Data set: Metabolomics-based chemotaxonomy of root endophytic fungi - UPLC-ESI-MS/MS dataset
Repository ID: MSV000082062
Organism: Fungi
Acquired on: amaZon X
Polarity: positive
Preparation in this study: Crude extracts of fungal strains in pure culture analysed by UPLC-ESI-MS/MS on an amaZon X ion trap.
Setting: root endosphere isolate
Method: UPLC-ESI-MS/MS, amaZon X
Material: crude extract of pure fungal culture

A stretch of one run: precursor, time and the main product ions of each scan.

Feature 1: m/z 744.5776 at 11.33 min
266.0840 13
322.1736 28
384.1451 50
483.2324 82
484.1839 21
511.2097 79
512.1994 23
583.2424 100
584.2555 20
645.2625 37

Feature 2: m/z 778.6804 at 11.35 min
266.0820 8
356.1168 35
357.1255 10
384.1423 27
517.1998 30
531.1895 11
545.1987 18
617.2173 100
618.2213 27
631.2238 13

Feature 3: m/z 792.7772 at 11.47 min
370.1660 41
384.1802 49
531.2203 58
532.2141 22
559.2151 56
560.2004 19
631.2383 100
632.2494 29
645.2582 37
646.2272 14

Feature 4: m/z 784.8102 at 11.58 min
234.0990 10
244.0938 56
245.0939 14
262.0910 100
263.1072 13
362.1698 9
441.1616 9
523.1755 34
542.1644 9
623.2370 10

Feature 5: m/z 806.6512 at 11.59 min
266.0778 14
284.0378 3
384.1433 80
385.1215 24
545.1833 32
546.2078 8
645.2578 100
646.2379 26
647.3259 4

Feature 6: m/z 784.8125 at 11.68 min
234.0846 11
244.1101 43
245.1305 11
262.1004 100
263.1122 13
362.1429 13
523.2021 30
541.1681 14
623.2089 9
756.2822 12

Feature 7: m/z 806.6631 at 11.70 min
266.0484 11
384.1339 100
385.1713 16
402.0863 3
545.1920 36
546.2128 13
645.2434 99
646.2220 33
647.2125 6
786.3892 4

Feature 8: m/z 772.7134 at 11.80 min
266.0822 12
350.1693 40
384.1659 97
385.1343 24
511.2544 36
545.1848 16
611.2616 100
612.2836 25
645.2593 42
646.2353 14

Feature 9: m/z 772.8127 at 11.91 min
266.1115 15
350.2339 38
384.1572 92
385.1443 17
511.2364 40
545.2070 21
611.2578 100
612.2438 24
645.2539 44
646.2480 15

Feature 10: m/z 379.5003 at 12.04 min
145.0872 39
185.0974 28
199.1162 33
253.1261 100
254.1986 28
281.1868 34
283.2369 27
295.2405 85
309.1804 92
323.1748 28

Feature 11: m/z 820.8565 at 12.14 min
266.1186 7
384.1287 26
385.1485 7
398.1712 62
399.1773 16
545.1875 14
559.2022 19
560.2162 8
659.2728 100
660.2609 31

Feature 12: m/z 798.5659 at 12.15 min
244.1180 100
258.1578 64
262.1412 73
276.1043 53
376.2260 12
509.2357 14
523.1726 14
537.2184 29
555.2153 16
637.2219 13

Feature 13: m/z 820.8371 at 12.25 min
266.0757 8
384.1626 27
398.1638 61
399.1776 16
545.1748 12
559.2110 19
560.2021 7
659.2715 100
660.2293 23
661.2716 9

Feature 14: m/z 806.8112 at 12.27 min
266.1113 14
284.1143 5
384.1532 88
385.1628 24
402.1748 4
545.2493 32
546.1755 11
645.2469 100
646.2256 33
647.2222 5

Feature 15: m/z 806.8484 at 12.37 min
266.1248 11
384.1478 84
385.1613 19
386.1921 5
402.2307 4
545.1973 36
546.1869 8
645.2969 100
646.2496 34
647.2422 8

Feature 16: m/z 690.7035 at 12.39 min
232.1593 11
350.1512 79
351.1641 14
364.1931 53
365.1682 10
463.2686 34
477.2332 18
491.2110 14
577.2592 100
578.2494 21

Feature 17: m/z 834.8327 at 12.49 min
280.0958 9
398.2019 73
399.1972 18
412.1855 37
413.2279 7
559.2226 22
560.2388 8
573.2214 14
673.2991 100
674.2808 33

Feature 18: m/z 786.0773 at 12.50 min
244.1220 49
262.1011 100
364.1603 58
384.1542 94
525.2639 33
545.2087 20
625.3026 81
626.3284 30
645.1241 21
784.3332 19

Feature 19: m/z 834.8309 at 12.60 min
280.1168 9
398.1725 59
399.1862 19
412.1938 34
413.2188 11
559.2299 24
573.2045 14
673.3105 100
674.2731 28
675.2993 7

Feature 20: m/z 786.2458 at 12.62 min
244.1162 70
262.1069 100
364.1699 23
384.1547 60
523.2348 25
525.2830 25
625.3030 57
626.3282 21
645.3065 24
784.3379 27

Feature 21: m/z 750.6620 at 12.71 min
280.2686 4
552.5383 8
570.4880 100
571.4723 32
588.4528 14
589.4189 9
709.2997 6
731.3562 3
732.5370 15
733.4655 5

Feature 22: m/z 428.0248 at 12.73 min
241.1532 23
269.1774 11
285.1369 21
287.1532 48
303.1495 14
365.3321 14
383.2975 41
393.2704 33
409.2877 43
411.2994 100

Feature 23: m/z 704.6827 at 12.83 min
232.1037 14
350.2080 10
364.1903 100
365.1760 23
382.2370 9
477.2672 29
478.2716 7
577.2612 10
591.2939 85
592.2932 23

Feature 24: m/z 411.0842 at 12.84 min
267.1196 43
269.1335 37
283.2234 46
285.1544 97
323.2126 48
339.1137 48
381.2908 37
391.2449 66
392.2056 38
393.3502 100

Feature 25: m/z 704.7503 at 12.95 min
232.1014 13
350.1664 4
364.1751 97
365.1746 20
382.1213 8
477.2661 33
478.2728 11
577.3036 6
591.2982 100
592.3040 21

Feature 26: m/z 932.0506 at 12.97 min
350.1692 12
477.2230 8
495.3063 7
577.2904 100
578.2897 37
595.2996 31
596.3157 7
704.3964 24
804.4810 57
805.4612 17

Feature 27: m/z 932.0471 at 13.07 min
350.1777 11
368.1879 7
477.3223 10
577.2769 100
578.2833 38
595.2657 23
596.2770 10
704.3926 21
804.4648 58
805.4478 14

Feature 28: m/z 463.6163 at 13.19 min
285.1636 3
355.1995 100
356.1915 19
444.2053 7
445.2899 16
446.2206 5

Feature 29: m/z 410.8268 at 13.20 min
125.1154 8
173.0890 9
191.0521 16
213.0789 9
215.1218 9
231.1179 9
267.1881 21
391.2857 18
393.3068 100
394.3079 31

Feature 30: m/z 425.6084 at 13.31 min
255.1934 39
283.1725 58
299.0992 22
301.1425 17
337.2156 19
379.2483 43
381.3177 19
397.2788 25
407.2717 100
408.2659 31

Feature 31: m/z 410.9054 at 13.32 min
171.1169 13
191.0749 20
215.0425 12
267.1126 25
269.1510 17
285.1293 34
391.2256 43
392.2625 16
393.2729 100
394.2528 27

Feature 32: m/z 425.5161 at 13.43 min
255.1228 31
283.1513 42
301.1379 20
337.1909 20
379.2754 34
381.2592 19
397.3011 22
406.3007 29
407.2527 100
408.2734 38

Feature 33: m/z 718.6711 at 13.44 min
232.0561 19
364.1780 100
365.1313 19
378.1826 47
379.1864 16
491.2481 28
575.4984 23
591.3057 40
605.3306 85
606.3163 20

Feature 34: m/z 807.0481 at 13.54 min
266.0869 10
384.1281 75
385.1369 20
545.2011 30
546.1904 12
638.3411 14
645.2673 100
646.3040 30
786.5477 10
790.5375 36

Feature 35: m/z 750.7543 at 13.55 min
290.2151 7
570.4844 100
571.4630 30
588.3924 18
589.5281 8
709.3105 19
710.3342 7
731.5180 6
732.5059 15
733.4879 8

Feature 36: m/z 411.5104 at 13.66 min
191.0821 25
229.1415 26
241.1379 22
251.1313 26
269.1277 100
271.1040 24
285.1044 35
353.2727 87
393.2957 50
395.2933 89

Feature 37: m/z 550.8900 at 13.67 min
264.2045 3
282.2364 7
283.2485 4
294.2654 100
295.2466 19
296.2506 3
300.3110 17
393.2224 3
532.5137 9
533.2094 5

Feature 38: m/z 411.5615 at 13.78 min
173.1126 37
267.1813 46
269.1622 91
285.1482 100
287.1120 54
353.2435 98
354.2033 37
392.2906 69
393.2754 80
395.3109 40

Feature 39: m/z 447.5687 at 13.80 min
204.0343 18
217.0698 20
388.2943 17
392.3004 16
410.4512 36
413.1485 18
419.2387 20
428.3297 100
429.3867 75
431.2764 37

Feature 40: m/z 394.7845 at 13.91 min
251.1620 40
253.1925 25
267.1447 25
268.1277 100
269.1443 67
270.1484 22
293.1842 44
311.1762 88
312.2101 31
377.2545 100

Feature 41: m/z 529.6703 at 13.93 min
270.2743 43
271.2710 100
272.2177 72
411.1615 28
483.2547 46
485.0510 23
487.1804 44
510.3902 43
511.2710 72
512.3806 38

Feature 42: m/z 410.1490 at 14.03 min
189.0422 16
283.1386 23
284.1672 18
285.1602 100
286.1636 25
325.1985 12
339.1778 29
340.1923 9
353.2409 10
391.2534 11

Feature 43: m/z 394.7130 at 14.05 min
173.0726 38
201.0687 29
251.1780 30
267.1110 43
268.1214 100
269.1051 47
311.1661 42
335.2648 32
375.2867 67
377.3225 59

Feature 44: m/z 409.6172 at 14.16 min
189.0635 18
267.1071 11
269.1677 12
283.1560 28
284.1425 25
285.1291 100
286.1732 19
325.1525 11
339.1760 32
391.2142 20

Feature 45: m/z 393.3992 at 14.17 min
113.0820 11
149.0019 100
150.0241 13
166.9715 28
260.2281 8
260.9126 12
279.0561 59
280.1014 9
281.1684 23
375.3015 12

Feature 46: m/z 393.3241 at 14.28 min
148.9975 100
167.0170 26
249.1515 15
267.1500 26
268.1897 72
269.1943 24
278.8029 27
279.0837 33
289.1912 24
375.2960 24

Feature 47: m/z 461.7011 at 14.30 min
255.0548 40
305.1254 100
346.2029 43
347.0937 73
403.2254 62
431.3322 69
432.2946 77
444.3024 47
445.1881 83
446.3123 46

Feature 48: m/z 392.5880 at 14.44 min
336.2007 21
337.1960 4
364.2633 100
365.2291 23

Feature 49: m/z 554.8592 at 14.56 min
282.2839 7
298.3168 100
299.3089 23
300.2792 19
301.2692 7
313.2238 4
511.1877 3
536.5052 10

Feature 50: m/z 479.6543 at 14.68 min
197.0635 100
198.0806 16
297.1727 13
353.1355 11
419.2722 12
423.2685 10
429.1481 12
456.1189 15
461.4030 16
463.2521 15

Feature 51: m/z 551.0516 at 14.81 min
283.1756 6
298.3558 69
299.3718 15
341.1826 5
393.1690 9
483.2332 5
491.2598 7
491.5535 4
533.2438 10
535.3987 100

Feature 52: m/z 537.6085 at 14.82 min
197.0891 13
213.0835 10
255.1414 100
256.1095 9
491.3258 15
492.3832 4

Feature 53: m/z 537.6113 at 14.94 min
197.0884 15
213.1105 9
255.1124 100
256.1362 14
491.2894 4

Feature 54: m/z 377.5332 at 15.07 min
142.0325 12
157.0948 64
159.0867 97
171.0790 100
183.1078 14
197.1199 22
211.0848 19
251.1545 15
253.1770 43
293.1639 19

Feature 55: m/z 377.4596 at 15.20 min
110.0860 25
157.1046 16
183.1048 19
249.1308 18
251.1600 68
252.1245 15
253.1732 31
293.1961 100
294.1852 16
307.2155 20

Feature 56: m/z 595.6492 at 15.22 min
213.0740 3
255.0999 24
256.0847 3
271.0850 13
313.1675 100
314.1910 16

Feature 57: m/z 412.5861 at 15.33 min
133.0973 55
145.1127 58
147.0921 46
159.0934 100
171.1168 61
173.0463 49
185.1218 52
199.1418 54
213.1078 48
395.3543 63

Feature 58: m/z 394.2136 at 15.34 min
134.1077 100
135.1110 7
171.0107 3
173.0610 19
213.0830 4
252.1762 3
282.1899 5
322.2029 25
323.2272 30
324.2412 6

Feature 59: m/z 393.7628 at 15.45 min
199.0973 11
211.1512 9
251.1494 9
267.1246 20
268.1309 100
269.1511 31
270.1105 5
309.1675 6
335.2390 16
375.2876 6

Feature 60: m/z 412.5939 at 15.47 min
133.1059 80
145.0806 93
147.0786 69
159.0758 92
161.1081 57
173.0968 74
187.1432 76
352.2830 54
394.2896 91
395.3575 100

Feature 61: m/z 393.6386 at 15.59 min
134.1099 7
199.1068 10
251.1274 5
267.1544 18
268.1389 100
269.1339 44
270.2139 5
309.1779 7
323.1785 5
335.2491 13

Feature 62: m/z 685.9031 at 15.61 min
429.2321 79
599.2733 88
600.1901 36
601.3234 37
613.2910 46
640.2625 93
667.4302 62
668.1523 51
668.4441 100
683.5546 45

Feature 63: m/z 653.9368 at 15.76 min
271.1314 12
313.1736 38
317.1702 80
318.1763 17
329.1681 26
371.1994 100
372.1811 15
373.1835 31
374.1353 7
636.4856 6

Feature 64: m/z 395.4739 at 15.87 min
251.1964 27
269.1626 62
293.1985 38
307.2153 21
311.1971 91
312.1708 21
325.2430 26
337.2212 20
377.2665 100
378.2807 29

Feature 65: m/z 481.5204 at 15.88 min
325.1945 17
355.1895 100
356.2047 19
453.2655 3

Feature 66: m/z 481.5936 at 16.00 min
283.1502 7
325.1704 14
326.1906 6
355.1750 100
356.1410 23
453.2817 7
465.1216 5

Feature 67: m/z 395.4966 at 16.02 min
251.0676 17
269.1524 100
270.1312 25
271.1659 20
293.1582 17
307.2313 21
311.1709 80
337.2112 21
377.2749 71
378.2650 29

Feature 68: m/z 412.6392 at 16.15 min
147.0950 29
159.0681 37
185.1802 30
197.1934 26
255.2052 27
288.2266 27
323.1043 27
393.2380 100
394.2744 38
395.3434 70

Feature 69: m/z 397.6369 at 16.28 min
125.0884 47
253.0916 39
255.1517 31
271.1119 73
272.1469 31
273.1824 37
295.1704 37
309.2225 46
327.2247 100
379.3240 49

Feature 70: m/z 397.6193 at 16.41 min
125.1381 42
199.0585 32
239.1262 22
253.1572 48
255.1809 39
271.1699 98
273.1947 49
309.2144 72
327.2243 100
379.2477 51

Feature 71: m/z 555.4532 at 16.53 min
220.8356 34
276.2406 34
283.1230 34
327.1204 51
371.1756 100
461.3500 59
511.1802 75
519.3093 67
536.2913 37
539.3013 42

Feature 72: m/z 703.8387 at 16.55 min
232.0640 15
364.2316 100
419.1139 24
477.2850 26
569.3484 35
570.3365 12
591.2622 71
592.2755 23
635.3371 17
636.3340 39

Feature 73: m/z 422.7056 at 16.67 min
134.1133 31
148.0664 15
296.2346 9
322.2353 11
323.1915 4
336.2565 100
337.2410 36
338.1460 4
350.2427 11
351.2410 4

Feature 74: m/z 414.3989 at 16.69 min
145.1018 21
147.0820 35
149.1290 26
161.1460 50
175.1013 58
201.1172 30
255.1906 32
257.2500 93
396.2777 42
397.3641 100

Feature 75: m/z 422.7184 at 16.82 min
134.1364 6
148.0899 10
322.2186 6
336.2188 100
337.2475 27
338.2141 4
350.2437 12
351.2275 6
364.3127 4

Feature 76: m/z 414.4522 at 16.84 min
147.1537 49
175.0869 91
257.2238 100
290.1609 64
297.2306 63
301.0183 47
395.2060 47
396.4292 60
397.2828 87
398.2299 43

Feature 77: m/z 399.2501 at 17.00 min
187.0858 9
201.1498 15
213.1568 10
227.1458 15
241.1482 22
255.1792 30
283.2014 9
297.1909 16
381.3407 100
382.3574 35

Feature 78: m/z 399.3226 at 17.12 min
155.0842 19
157.0837 17
212.1782 17
240.2613 20
255.1901 24
299.1227 28
331.1689 18
379.3213 24
381.2670 100
382.3630 38

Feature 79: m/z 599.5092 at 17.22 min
241.2009 56
306.0244 53
371.2046 50
449.2842 79
453.1157 61
527.3162 52
555.2855 98
556.1320 73
571.1985 72
583.2733 100

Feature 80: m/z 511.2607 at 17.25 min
243.0844 23
256.2299 22
283.1464 100
327.1119 76
377.2299 35
378.2374 34
467.1857 42
493.1837 32
494.5388 65
495.2877 43

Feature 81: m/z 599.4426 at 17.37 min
176.9097 20
343.2364 35
371.1099 25
392.2942 31
513.3947 29
538.1161 21
555.2678 100
556.1617 30
575.4281 26
582.4443 21

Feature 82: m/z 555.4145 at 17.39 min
273.1371 14
327.1089 32
371.1154 30
497.2064 12
511.3524 11
512.2405 12
537.1915 15
538.4373 100
539.3384 18
553.7197 12

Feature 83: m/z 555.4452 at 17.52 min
327.1730 67
357.2722 39
371.1664 100
423.0395 40
484.4301 40
486.2719 44
511.1575 63
521.3062 72
537.2811 77
538.4644 70

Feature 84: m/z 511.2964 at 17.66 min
283.2094 60
317.1234 15
327.1943 31
377.3178 100
378.3058 22
397.3583 16
467.1787 23
493.2363 19
494.1429 14
495.1024 14

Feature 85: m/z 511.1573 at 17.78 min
377.3071 100
379.2457 23
468.2047 75
477.1272 38
486.6913 30
490.3216 23
491.3314 26
491.8007 25
493.2761 40
495.0795 23

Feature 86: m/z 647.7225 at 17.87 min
235.0507 14
291.1125 11
329.1190 15
347.1234 12
385.1900 30
386.2392 9
441.2769 100
442.2798 23
591.3917 40
592.3800 21

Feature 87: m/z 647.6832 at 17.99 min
234.9981 10
291.0002 15
329.1670 16
347.1700 16
385.1913 35
441.2611 100
442.2432 24
591.3406 47
592.3116 17
629.1736 8

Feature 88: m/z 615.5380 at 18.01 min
337.3096 14
477.4404 16
495.3766 11
505.3254 15
523.3511 26
524.4697 12
541.4291 14
597.4456 100
598.4548 30
599.4066 11

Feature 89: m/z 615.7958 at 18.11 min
242.2287 11
315.2026 11
339.2049 11
522.0222 12
523.4193 27
541.4816 20
559.3601 11
597.4362 100
598.3564 40
599.3932 15

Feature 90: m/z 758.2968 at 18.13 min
576.3471 20
576.5479 11
664.2251 8
665.3293 10
666.3960 7
738.4877 100
738.6299 13
739.5690 42
740.5342 11
756.5387 8

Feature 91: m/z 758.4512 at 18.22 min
576.4063 30
577.1752 12
664.1826 9
715.4611 9
738.0390 9
738.5775 100
739.6200 49
740.5396 15
741.4856 9
749.6187 8

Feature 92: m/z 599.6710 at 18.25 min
303.2407 37
511.3559 60
524.7296 43
530.6810 35
555.2695 97
579.9802 55
581.2678 100
589.2092 40
589.4196 42
592.7096 39

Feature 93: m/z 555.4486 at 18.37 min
371.1001 27
455.2629 100
456.0561 23
467.2241 21
495.4347 21
496.9618 28
511.3305 50
519.0820 22
533.9607 22
537.2378 40

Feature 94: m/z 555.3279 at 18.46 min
362.8332 41
455.1890 100
495.1483 43
499.2168 28
508.9657 29
510.0557 38
511.1524 28
531.7008 48
534.0320 46
553.3427 27

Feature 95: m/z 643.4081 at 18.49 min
324.3031 46
405.3031 52
542.5698 84
553.0443 56
571.6470 75
581.0123 47
596.5190 47
599.2504 100
625.1562 76
639.8357 61

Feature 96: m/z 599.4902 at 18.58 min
506.9593 50
519.9846 100
526.6110 48
541.9850 64
555.2194 83
576.2406 47
578.5814 58
579.3783 50
581.3803 75
582.2677 49

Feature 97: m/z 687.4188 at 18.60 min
537.9308 31
572.6301 38
586.5215 35
597.5042 62
609.6987 31
640.1155 32
643.1818 81
667.7571 50
668.2897 100
669.2899 42

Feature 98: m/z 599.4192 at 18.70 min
213.1117 46
229.1469 49
447.1157 48
506.0281 47
511.1678 46
529.8668 50
531.0355 48
555.2168 84
582.5329 47
591.8692 100

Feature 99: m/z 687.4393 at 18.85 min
361.8936 68
475.1783 42
494.2821 38
528.8123 37
586.5986 99
643.3475 86
656.1468 41
668.2889 66
670.2242 49
683.7994 100

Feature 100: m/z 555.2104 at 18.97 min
389.0223 57
455.2466 55
491.8835 76
494.2339 100
508.7778 81
511.2447 57
512.8967 56
526.8887 79
535.9801 92
538.0765 73
